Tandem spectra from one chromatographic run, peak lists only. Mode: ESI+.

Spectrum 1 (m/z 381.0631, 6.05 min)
intense (50-100%): m/z 163.039
moderate (15-50%): m/z 164.042
faint (0-15%): m/z 85.031, 89.038, 107.050, 125.020, 129.035, 135.047, 145.035, 146.038, 155.024, 165.042, 165.076, 201.030

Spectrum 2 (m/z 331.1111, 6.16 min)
intense (50-100%): m/z 163.040
moderate (15-50%): m/z 164.040
faint (0-15%): m/z 81.034, 95.088, 105.068, 109.067, 123.042, 123.078, 135.042, 145.032, 149.060, 151.078, 152.076, 242.187, 287.053

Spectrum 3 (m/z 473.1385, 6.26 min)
intense (50-100%): m/z 163.040
faint (0-15%): m/z 105.074, 123.045, 127.040, 131.052, 149.059, 164.041, 165.046, 243.062, 283.090, 283.127, 284.098, 293.083, 307.082, 311.095, 312.094

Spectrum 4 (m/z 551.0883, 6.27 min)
intense (50-100%): m/z 303.050
moderate (15-50%): m/z 127.040, 304.049
faint (0-15%): m/z 81.032, 85.028, 87.005, 97.034, 105.021, 105.068, 109.029, 145.052, 147.027, 159.030, 163.036, 177.053, 231.046, 305.060

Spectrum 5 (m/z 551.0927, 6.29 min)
intense (50-100%): m/z 303.049
moderate (15-50%): m/z 304.058
faint (0-15%): m/z 85.026, 99.044, 105.021, 109.031, 127.038, 127.096, 129.018, 145.050, 159.035, 231.056, 305.049

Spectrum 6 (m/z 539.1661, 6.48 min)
intense (50-100%): m/z 179.068, 197.081
moderate (15-50%): m/z 151.073, 163.038, 181.052
faint (0-15%): m/z 133.065, 137.063, 161.060, 164.040, 169.081, 177.076, 180.074, 182.051, 197.195, 198.084, 323.119, 325.271, 359.108, 377.129

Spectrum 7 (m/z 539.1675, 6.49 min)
intense (50-100%): m/z 179.070, 181.049, 197.081
moderate (15-50%): m/z 163.040
faint (0-15%): m/z 81.069, 109.069, 133.064, 151.078, 161.058, 169.084, 177.078, 178.059, 180.076, 182.053, 198.085, 221.116, 341.122, 359.106, 377.129

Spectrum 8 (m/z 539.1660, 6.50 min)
intense (50-100%): m/z 179.069, 181.048, 197.080
moderate (15-50%): m/z 151.076, 163.039
faint (0-15%): m/z 81.072, 109.066, 133.065, 161.060, 164.037, 169.084, 175.073, 177.057, 180.073, 182.051, 198.084

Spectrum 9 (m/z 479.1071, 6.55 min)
intense (50-100%): m/z 317.064
moderate (15-50%): m/z 163.042
faint (0-15%): m/z 85.029, 97.025, 145.053, 251.096, 318.074, 318.150, 325.092

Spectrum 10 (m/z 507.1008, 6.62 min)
intense (50-100%): m/z 147.044, 303.050
moderate (15-50%): m/z 163.037, 304.046
faint (0-15%): m/z 81.035, 85.031, 97.026, 109.026, 110.024, 119.041, 127.040, 133.056, 137.061, 146.834, 148.062, 149.056, 164.038, 165.049, 177.054, 187.059, 305.048

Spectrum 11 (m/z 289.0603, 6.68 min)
intense (50-100%): m/z 153.019
moderate (15-50%): m/z 145.027, 163.040
faint (0-15%): m/z 135.044, 139.036, 145.059, 154.024, 164.040, 179.033

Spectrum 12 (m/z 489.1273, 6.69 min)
intense (50-100%): m/z 163.040
moderate (15-50%): m/z 147.041
faint (0-15%): m/z 164.042, 281.147, 307.081, 349.030

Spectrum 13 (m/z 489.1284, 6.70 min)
intense (50-100%): m/z 163.041
moderate (15-50%): m/z 147.042, 164.039
faint (0-15%): m/z 81.033, 98.040, 137.111, 149.071, 219.198, 307.086

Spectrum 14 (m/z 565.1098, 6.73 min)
intense (50-100%): m/z 317.066
moderate (15-50%): m/z 318.069
faint (0-15%): m/z 129.051, 163.037, 177.056, 407.130, 565.110

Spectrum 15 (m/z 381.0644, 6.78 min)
intense (50-100%): m/z 163.040
faint (0-15%): m/z 89.040, 107.048, 125.013, 127.031, 145.025, 155.025, 164.043, 183.022, 202.045

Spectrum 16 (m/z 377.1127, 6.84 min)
intense (50-100%): m/z 177.055
moderate (15-50%): m/z 145.028
faint (0-15%): m/z 178.058

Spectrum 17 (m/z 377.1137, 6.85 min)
intense (50-100%): m/z 177.055
moderate (15-50%): m/z 145.029
faint (0-15%): m/z 117.033, 178.057

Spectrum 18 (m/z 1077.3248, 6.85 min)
intense (50-100%): m/z 177.054
moderate (15-50%): m/z 183.064, 377.123
faint (0-15%): m/z 165.052, 178.058, 341.100, 359.111, 378.121, 521.159, 539.169

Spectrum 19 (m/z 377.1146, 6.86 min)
intense (50-100%): m/z 177.054
moderate (15-50%): m/z 145.028
faint (0-15%): m/z 178.059

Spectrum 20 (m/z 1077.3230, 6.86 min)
intense (50-100%): m/z 177.055
moderate (15-50%): m/z 183.066, 377.121
faint (0-15%): m/z 165.055, 178.059, 341.098, 359.112, 378.127, 521.163, 539.179

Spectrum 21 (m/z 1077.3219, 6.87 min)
intense (50-100%): m/z 177.055
moderate (15-50%): m/z 183.064, 377.123
faint (0-15%): m/z 165.053, 178.057, 339.106, 341.102, 359.111, 378.128, 521.170, 539.179

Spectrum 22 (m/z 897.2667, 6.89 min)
intense (50-100%): m/z 177.056
faint (0-15%): m/z 145.028, 165.054, 178.058, 183.062, 309.092, 341.111, 359.111, 503.158, 879.285, 897.268

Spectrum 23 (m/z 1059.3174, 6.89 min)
intense (50-100%): m/z 177.055
moderate (15-50%): m/z 178.057, 359.115, 521.162
faint (0-15%): m/z 147.038, 291.086, 327.120, 339.103, 340.116, 341.100, 342.150, 360.119, 467.147, 503.140, 503.200, 522.174, 683.190, 685.216, 704.249, 861.254, 861.327, 879.253, 879.351, 897.298, 898.303, 1041.362, 1042.336

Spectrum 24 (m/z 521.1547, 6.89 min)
intense (50-100%): m/z 177.056
moderate (15-50%): m/z 165.053
faint (0-15%): m/z 69.032, 85.031, 91.050, 117.033, 119.046, 137.059, 145.034, 147.045, 178.056, 195.070, 359.113

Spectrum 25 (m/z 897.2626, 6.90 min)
intense (50-100%): m/z 177.055
faint (0-15%): m/z 145.031, 165.053, 178.057, 183.063, 341.100, 359.113, 521.157, 897.272

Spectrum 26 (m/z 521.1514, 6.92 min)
intense (50-100%): m/z 177.053
faint (0-15%): m/z 85.028, 105.038, 107.049, 119.046, 127.039, 137.056, 145.029, 147.047, 165.054, 166.062, 178.054, 178.103, 195.066

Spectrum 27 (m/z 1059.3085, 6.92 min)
intense (50-100%): m/z 177.054
moderate (15-50%): m/z 521.161
faint (0-15%): m/z 119.045, 165.060, 178.055, 183.070, 273.122, 327.109, 331.116, 339.112, 341.108, 342.119, 359.113, 359.178, 377.111, 485.123, 503.154, 509.163, 521.260, 522.166, 665.193, 685.200, 811.257, 861.304, 862.291, 879.293, 880.306, 897.283, 898.265, 998.496, 1041.312, 1042.318

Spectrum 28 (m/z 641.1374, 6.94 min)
intense (50-100%): m/z 303.050
moderate (15-50%): m/z 177.053, 304.052
faint (0-15%): m/z 115.916, 163.038, 317.061, 321.100

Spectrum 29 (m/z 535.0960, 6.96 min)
intense (50-100%): m/z 287.055
moderate (15-50%): m/z 127.038
faint (0-15%): m/z 85.030, 87.007, 97.026, 99.046, 105.016, 109.031, 145.051, 159.030, 288.055

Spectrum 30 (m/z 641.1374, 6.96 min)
intense (50-100%): m/z 303.048
moderate (15-50%): m/z 177.054, 304.049
faint (0-15%): m/z 304.095, 305.058, 321.099

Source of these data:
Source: Eremophila ionantha
Acquired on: micrOTOF-Q II
Study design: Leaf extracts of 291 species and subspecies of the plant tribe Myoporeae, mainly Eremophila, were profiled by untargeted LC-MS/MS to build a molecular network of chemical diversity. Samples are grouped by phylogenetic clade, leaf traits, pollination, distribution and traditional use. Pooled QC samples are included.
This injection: setting: eremean; material: leaf extract; phylogenetic clade: h3
Title: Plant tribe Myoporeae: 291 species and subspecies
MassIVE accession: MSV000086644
